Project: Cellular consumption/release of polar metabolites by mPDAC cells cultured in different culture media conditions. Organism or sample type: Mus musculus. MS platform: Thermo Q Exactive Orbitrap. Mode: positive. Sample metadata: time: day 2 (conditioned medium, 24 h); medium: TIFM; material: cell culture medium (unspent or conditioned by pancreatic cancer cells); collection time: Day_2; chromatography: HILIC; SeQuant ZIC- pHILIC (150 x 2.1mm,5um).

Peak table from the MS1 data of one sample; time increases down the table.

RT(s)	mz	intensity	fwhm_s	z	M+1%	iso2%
620	213.095	1.9e5	6	-	-	-
621	340.029	5.8e5	16	-	-	-
621	221.081	5.5e5	12	-	-	-
621	335.005	5.3e5	7	-	-	-
621	72.399	1.7e5	5	-	-	-
622	637.998	8.2e5	8	-	-	-
622	153.070	7.0e5	13	-	-	-
622	184.057	6.5e5	15	-	-	-
622	184.140	5.1e5	11	-	-	-
622	184.007	5.0e5	13	-	-	-
622	294.445	3.8e5	20	-	-	-
622	184.731	3.2e5	21	-	-	-
622	98.806	2.2e5	6	-	-	-
622	78.099	2.1e5	15	-	-	-
623	427.107	6.7e5	6	-	-	-
623	553.792	6.0e5	6	-	-	-
623	159.556	5.4e5	19	-	-	-
623	350.416	4.8e5	15	-	-	-
623	188.442	4.6e5	8	-	-	-
623	256.783	4.0e5	13	-	-	-
623	865.329	3.8e5	8	-	-	-
623	197.556	3.5e5	15	-	-	-
623	115.972	3.3e5	11	-	-	-
623	287.220	3.1e5	20	-	-	-
623	74.852	2.9e5	16	-	-	-
623	101.035	2.8e5	15	-	-	-
623	90.458	2.6e5	8	-	-	-
623	74.215	2.3e5	14	-	-	-
623	98.002	2.2e5	8	-	-	-
623	113.241	2.1e5	16	-	-	-
623	74.229	2.0e5	9	-	-	-
624	159.497	8.2e5	8	-	-	-
624	423.998	7.9e5	5	-	-	-
624	301.128	7.0e5	7	-	-	-
624	86.097	5.7e5	12	-	-	-
624	662.501	5.1e5	7	-	-	-
624	523.467	4.9e5	15	-	-	-
624	245.196	4.0e5	15	-	-	-
624	119.329	3.9e5	13	-	-	-
624	294.450	3.7e5	18	-	-	-
